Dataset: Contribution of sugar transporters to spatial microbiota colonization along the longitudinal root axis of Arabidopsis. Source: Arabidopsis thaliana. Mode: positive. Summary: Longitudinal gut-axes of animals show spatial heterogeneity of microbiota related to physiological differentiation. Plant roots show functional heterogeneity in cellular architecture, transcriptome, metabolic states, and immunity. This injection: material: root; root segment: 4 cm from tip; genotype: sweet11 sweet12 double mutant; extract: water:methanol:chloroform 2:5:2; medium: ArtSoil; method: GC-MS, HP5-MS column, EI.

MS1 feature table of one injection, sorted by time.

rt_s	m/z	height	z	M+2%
1481	161.9	1.9e3	-	-
1481	236.0	1.8e3	-	-
1481	595.0	1.7e3	-	-
1481	489.1	1.7e4	1	-
1481	353.1	1.6e4	-	-
1481	461.0	1.5e4	1	-
1481	413.1	1.4e4	-	-
1481	459.0	8.9e3	1	-
1481	535.0	8.9e3	1	-
1481	473.0	6.6e3	-	-
1481	477.0	6.0e3	1	-
1481	491.1	5.6e3	1	21
1481	235.1	5.3e3	-	-
1481	533.0	4.8e3	-	-
1481	87.0	4.3e3	-	-
1481	132.0	3.8e3	-	-
1481	474.0	3.7e3	-	-
1481	345.0	3.7e3	-	-
1481	383.0	3.1e3	-	-
1481	397.0	3.0e3	-	-
1481	263.0	2.9e3	-	-
1481	189.0	2.9e3	-	-
1481	151.0	1.8e3	-	-
1481	206.1	1.6e4	-	-
1481	577.2	1.6e4	1	-
1481	131.0	1.6e4	-	-
1481	219.1	9.7e3	-	-
1481	192.0	7.4e3	-	-
1481	414.1	6.6e3	-	-
1481	385.0	6.2e3	1	-
1481	463.0	4.7e3	1	-
1481	445.1	4.0e3	-	-
1481	299.1	3.5e3	-	-
1481	537.0	3.5e3	1	29
1481	293.0	3.5e3	-	-
1481	386.9	3.0e3	1	-
1481	310.9	2.9e3	-	-
1481	561.2	2.8e3	1	-
1481	178.0	2.5e3	-	-
1481	565.1	2.2e3	1	25
1481	250.0	2.1e3	-	-
1481	271.0	1.8e3	1	-
1481	443.1	9.6e3	1	-
1481	418.0	5.5e3	-	-
1481	134.0	3.5e3	-	-
1482	534.0	2.5e3	-	-
1482	252.0	1.9e3	-	-
1482	313.0	1.7e3	-	-
1482	125.0	2.1e3	-	-
1483	156.0	2.2e3	-	-
1483	95.1	2.4e3	-	-
1491	111.0	2.0e3	-	-
1496	179.0	3.8e3	-	-
1496	219.0	3.2e3	1	-
1496	71.1	2.9e3	-	-
1496	236.0	2.8e3	-	-
1497	238.1	1.8e3	-	-
1497	85.1	2.4e3	-	-
1497	111.1	2.0e3	-	-
1498	83.1	2.3e3	-	-
1510	249.0	2.2e3	-	-
1527	129.0	4.5e3	-	-
1535	221.1	9.1e3	-	-
1535	222.0	2.5e3	-	-
1535	369.1	2.5e3	-	-
1535	295.1	4.2e3	-	-
1549	126.0	2.3e3	-	-
1550	225.0	2.8e3	-	-
1550	161.0	2.6e3	-	-
1550	329.0	6.4e3	-	-
1550	249.0	5.0e3	-	-
1550	310.9	1.9e3	1	-
1550	155.0	1.9e3	-	-
1550	205.0	1.6e4	-	-
1550	145.1	1.2e4	-	-
1550	250.9	4.5e3	-	-
1550	87.0	3.3e3	-	-
1550	488.1	2.9e3	-	-
1550	299.0	2.5e3	1	-
1550	189.0	2.3e3	-	-
1550	125.0	2.1e3	-	-
1550	211.0	2.1e3	-	-
1550	293.0	1.9e3	-	-
1550	537.0	1.8e3	1	-
1550	262.9	1.7e3	-	-
1551	339.0	1.6e4	-	-
1551	280.1	1.1e4	-	-
1551	340.0	6.1e3	-	-
1551	266.0	5.9e3	-	-
1551	192.0	5.4e3	-	-
1551	473.0	3.6e3	-	-
1551	460.0	2.6e3	-	-
1551	536.0	2.5e3	-	-
1551	383.0	1.9e3	-	-
1551	385.9	1.7e3	-	-
1551	399.0	1.2e4	1	-
1551	206.1	1.2e4	-	-
1551	131.0	1.0e4	-	-
1551	413.1	8.8e3	-	-
1551	461.0	8.1e3	1	-
1551	219.1	6.2e3	-	-
1551	117.0	4.9e3	-	-
1551	487.1	4.7e3	-	-
1551	414.1	4.6e3	-	-
1551	477.0	3.7e3	-	-
1551	385.0	3.5e3	-	-
1551	427.1	3.5e3	-	-
1551	96.9	3.1e3	-	-
1551	132.0	2.5e3	-	-
1551	345.0	2.4e3	-	-
1551	474.0	2.3e3	-	-
1551	203.0	2.2e3	-	-
1551	445.1	1.9e3	1	-
1551	177.9	1.7e3	-	-
1551	577.2	9.2e3	1	-
1551	459.0	5.1e3	-	-
1551	579.2	3.8e3	1	-
1551	285.0	3.6e3	-	-
1551	563.1	3.3e3	1	-
1551	462.9	2.8e3	1	22
1551	323.0	2.7e3	-	-
1551	533.0	2.3e3	-	-
1551	549.1	2.2e3	1	-
1551	475.0	9.9e3	1	-
1551	353.1	9.7e3	-	-
1551	403.0	9.6e3	1	-
1551	489.1	9.6e3	1	-
1551	443.1	5.7e3	1	-
1551	535.0	4.9e3	-	-
1551	491.1	3.5e3	1	19
1551	397.0	1.8e3	-	-
1551	235.0	3.7e3	-	-
1551	329.9	1.8e3	-	-
1552	386.9	2.1e3	-	-
1554	354.0	1.8e3	-	-
1556	316.2	8.9e3	-	-
1556	175.1	3.7e3	-	-
1557	81.1	1.8e3	-	-
1573	97.0	2.4e3	-	-
1602	183.1	2.1e3	-	-
